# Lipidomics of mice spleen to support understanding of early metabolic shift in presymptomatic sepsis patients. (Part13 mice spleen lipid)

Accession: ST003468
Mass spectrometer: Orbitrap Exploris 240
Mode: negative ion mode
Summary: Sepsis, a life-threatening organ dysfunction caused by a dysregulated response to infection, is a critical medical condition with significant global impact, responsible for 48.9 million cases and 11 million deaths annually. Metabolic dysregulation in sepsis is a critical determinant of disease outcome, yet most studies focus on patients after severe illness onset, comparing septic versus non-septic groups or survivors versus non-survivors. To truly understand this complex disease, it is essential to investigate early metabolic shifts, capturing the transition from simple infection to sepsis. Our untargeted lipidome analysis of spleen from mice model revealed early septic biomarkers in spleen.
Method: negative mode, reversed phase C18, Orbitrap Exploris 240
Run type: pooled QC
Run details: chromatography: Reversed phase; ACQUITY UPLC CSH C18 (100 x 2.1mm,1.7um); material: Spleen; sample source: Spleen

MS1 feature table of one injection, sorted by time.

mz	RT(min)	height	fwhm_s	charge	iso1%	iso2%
868.049	4.12	3.1e5	5	-	-	-
804.141	4.12	2.8e5	3	-	-	-
1458.237	4.12	2.7e5	4	1	87	55
431.033	4.13	2.8e6	4	1	38	23
521.082	4.13	2.0e6	5	1	40	33
719.149	4.13	1.2e6	5	1	67	68
593.122	4.13	1.2e6	5	-	-	-
224.027	4.13	1.0e6	5	1	8	5
298.047	4.13	8.8e5	5	-	-	-
594.123	4.13	7.9e5	4	-	-	-
371.066	4.13	7.6e5	5	1	33	21
225.025	4.13	7.0e5	5	-	-	-
462.117	4.13	5.0e5	7	-	-	-
463.113	4.13	3.9e5	6	1	26	-
746.166	4.13	3.3e5	4	1	56	-
773.070	4.13	2.9e5	4	1	40	-
669.118	4.14	9.7e5	5	1	64	51
299.043	4.14	5.4e5	5	1	19	-
1360.277	4.14	4.1e5	3	1	130	-
1350.249	4.14	3.9e5	5	1	113	-
724.149	4.14	2.8e5	10	-	-	-
299.027	4.14	2.8e5	6	-	-	-
655.068	4.15	1.3e6	4	-	-	-
656.068	4.15	9.1e5	4	1	66	29
731.178	4.15	7.2e5	6	1	42	-
844.036	4.15	6.8e5	5	1	72	61
773.140	4.15	2.9e5	7	-	-	-
768.109	4.16	1.8e6	5	1	56	42
667.195	4.16	1.0e6	4	1	56	39
815.081	4.16	9.0e5	5	1	77	66
711.161	4.16	8.9e5	5	1	55	-
834.005	4.16	8.8e5	5	1	71	99
859.110	4.16	6.1e5	7	1	78	58
1300.293	4.16	5.1e5	4	1	114	105
781.094	4.16	4.9e5	5	1	66	101
1271.339	4.16	4.0e5	4	1	92	-
772.135	4.16	3.5e5	5	-	-	-
789.139	4.16	3.3e5	6	1	69	79
357.014	4.16	3.1e5	5	-	-	-
782.161	4.16	2.8e5	5	-	-	-
723.073	4.16	2.7e5	4	1	42	53
748.052	4.17	2.5e6	5	1	52	96
1290.263	4.17	5.8e5	4	1	101	-
645.131	4.17	5.7e5	12	1	64	86
753.208	4.17	3.5e5	6	1	64	41
672.150	4.17	2.7e5	10	1	63	44
731.066	4.18	9.1e5	5	1	59	-
742.018	4.18	3.0e5	6	1	40	-
744.047	4.20	1.2e6	7	1	56	77
754.078	4.20	6.6e5	7	1	62	54
713.152	4.20	5.8e5	7	1	63	20
738.020	4.20	5.8e5	7	1	47	94
726.123	4.21	1.3e6	18	1	74	30
734.018	4.21	7.7e5	7	1	57	96
785.144	4.22	2.8e5	3	1	81	35
210.950	4.23	5.1e5	20	-	-	-
654.302	4.24	2.8e5	5	1	32	-
579.070	4.25	5.6e5	5	1	53	34
810.035	4.26	2.3e6	5	1	61	-
808.037	4.26	2.1e6	6	1	72	-
828.095	4.26	1.6e6	5	1	64	48
719.149	4.26	7.3e5	5	1	68	65
670.121	4.26	4.8e5	9	1	66	-
298.047	4.26	3.8e5	5	-	-	-
873.162	4.26	3.3e5	5	1	56	-
773.069	4.26	3.2e5	4	1	60	58
299.043	4.26	3.1e5	4	-	-	-
797.167	4.26	3.0e5	5	1	54	-
894.063	4.26	2.7e5	4	1	70	81
595.101	4.27	8.8e5	5	1	44	33
669.120	4.27	6.9e5	9	-	-	-
371.066	4.27	6.1e5	5	1	33	-
746.168	4.27	4.0e5	3	1	73	-
793.502	4.28	2.2e6	5	1	48	14
834.006	4.30	1.5e6	4	1	75	94
844.035	4.30	9.5e5	4	1	80	57
859.112	4.30	7.2e5	4	1	64	53
781.095	4.30	4.9e5	3	1	60	100
785.089	4.30	4.6e5	10	1	61	-
748.114	4.30	4.2e5	3	-	-	-
808.111	4.30	3.0e5	4	1	56	58
771.126	4.30	2.9e5	6	1	63	-
815.081	4.31	1.9e6	5	1	71	61
655.067	4.33	7.9e5	5	1	52	42
715.126	4.33	5.1e5	7	1	56	-
867.518	4.34	3.1e5	5	1	68	-
940.089	4.35	5.6e5	7	-	-	-
873.005	4.35	4.5e5	9	-	-	-
854.497	4.35	3.1e5	5	1	42	-
924.038	4.36	2.1e6	7	1	70	89
934.066	4.36	8.1e5	7	-	-	-
889.017	4.36	5.9e5	12	-	-	-
779.115	4.36	5.7e5	7	1	77	-
936.065	4.36	4.8e5	7	1	50	-
580.070	4.36	3.3e5	4	1	57	-
892.018	4.36	2.6e5	4	-	-	-
849.110	4.37	2.0e6	4	1	72	63
461.116	4.37	1.7e6	7	1	44	26
731.066	4.37	1.7e6	5	1	63	47
819.517	4.37	4.3e5	7	-	-	-
431.032	4.37	3.8e5	6	1	46	-
965.080	4.37	3.3e5	5	1	78	97
930.055	4.37	3.3e5	9	1	79	-
948.118	4.37	3.2e5	5	1	88	79
871.008	4.38	1.2e6	7	1	46	-
507.121	4.38	1.0e6	6	1	42	28
869.009	4.38	9.1e5	8	1	66	-
883.035	4.38	4.0e5	7	1	51	71
891.074	4.38	3.9e5	7	1	85	-
955.097	4.38	3.1e5	4	1	54	-
941.087	4.38	2.9e5	6	1	71	-
914.009	4.39	2.6e6	8	1	70	-
903.979	4.39	6.9e5	7	1	65	-
938.092	4.39	6.6e5	7	1	67	-
781.115	4.39	5.0e5	7	1	69	-
787.146	4.39	4.2e5	8	-	-	-
731.178	4.39	4.1e5	18	-	-	-
788.144	4.39	3.9e5	7	-	-	-
919.166	4.39	3.4e5	5	-	-	-
974.021	4.39	3.4e5	5	1	82	106
896.036	4.39	3.0e5	9	1	74	78
905.977	4.40	9.3e5	7	1	58	72
1488.284	4.40	9.1e5	3	1	123	-
879.041	4.40	9.0e5	8	1	60	83
744.209	4.40	6.6e5	5	-	-	-
879.115	4.40	6.3e5	5	1	70	-
890.013	4.40	4.5e5	12	-	-	-
848.042	4.40	4.1e5	5	-	-	-
889.069	4.40	3.4e5	8	1	86	-
816.141	4.40	3.3e5	7	1	48	-
653.088	4.41	1.6e6	5	1	59	43
888.011	4.41	9.7e5	12	-	-	-
1487.287	4.41	6.1e5	3	-	-	-
879.194	4.41	5.8e5	4	1	82	64
719.148	4.41	5.6e5	9	-	-	-
761.148	4.41	5.5e5	9	-	-	-
762.150	4.41	5.3e5	7	-	-	-
203.074	4.41	4.6e5	8	-	-	-
821.120	4.41	3.4e5	8	-	-	-
815.140	4.41	3.0e5	6	-	-	-
963.990	4.41	3.0e5	6	-	-	-
1397.234	4.41	3.0e5	3	1	116	-
297.047	4.42	1.8e6	7	1	24	17
824.146	4.42	1.7e6	9	1	54	58
371.066	4.42	1.4e6	6	1	29	21
1337.267	4.42	9.3e5	3	1	119	-
1248.219	4.42	6.2e5	3	1	112	67
581.049	4.42	5.9e5	5	1	42	40
721.146	4.42	4.7e5	9	-	-	-
1247.217	4.42	4.6e5	3	-	-	-
447.064	4.42	3.6e5	10	-	-	-
822.118	4.42	3.5e5	5	1	56	-
764.149	4.42	3.4e5	3	-	-	-
599.059	4.42	3.3e5	5	1	48	-
717.104	4.43	2.5e6	9	1	62	50
797.126	4.43	2.2e6	10	1	72	-
203.087	4.43	8.6e5	8	-	-	-
373.045	4.43	8.3e5	6	1	39	-
886.012	4.43	8.2e5	12	1	77	-
299.026	4.43	6.5e5	6	1	26	-
225.008	4.43	3.8e5	6	-	-	-
721.101	4.43	3.0e5	6	-	-	-
297.153	4.43	2.6e5	13	-	-	-
800.141	4.45	2.0e6	12	-	-	-
1025.162	4.45	1.7e6	5	-	-	-
1115.211	4.45	1.3e6	3	1	95	91
521.082	4.45	1.2e6	5	1	47	36
828.095	4.45	9.1e5	10	-	-	-
739.012	4.45	5.4e5	6	1	57	59
722.050	4.45	4.3e5	4	-	-	-
595.099	4.45	4.0e5	5	-	-	-
711.130	4.45	3.1e5	3	-	-	-
935.112	4.45	3.1e5	5	-	-	-
720.149	4.45	3.1e5	9	-	-	-
611.132	4.45	2.6e5	8	-	-	-
322.887	4.45	2.6e5	20	-	-	-
784.050	4.46	2.4e6	5	1	50	38
593.122	4.46	2.4e6	6	1	54	30
1026.162	4.46	2.0e6	3	1	91	58
683.135	4.46	8.9e5	5	1	63	46
567.088	4.46	6.1e5	5	1	44	38
769.148	4.46	6.1e5	5	1	46	52
834.036	4.46	3.9e5	6	-	-	-
780.044	4.46	3.6e5	7	1	54	-
865.069	4.46	3.5e5	6	-	-	-
936.112	4.46	3.3e5	4	-	-	-
883.082	4.46	2.6e5	3	-	-	-
727.102	4.47	2.3e6	6	1	62	52
739.052	4.47	9.2e5	5	1	64	46
788.076	4.47	8.5e5	7	1	74	74
778.013	4.47	7.1e5	5	-	-	-
815.973	4.47	4.5e5	6	1	44	-
798.098	4.47	3.8e5	3	-	-	-
738.013	4.47	3.6e5	6	-	-	-
835.033	4.47	3.4e5	5	1	75	-
1332.171	4.47	3.4e5	5	1	105	-
565.090	4.47	3.3e5	4	1	34	-
733.017	4.47	3.0e5	5	-	-	-
881.083	4.47	2.9e5	4	-	-	-
654.302	4.48	1.7e6	4	1	28	-
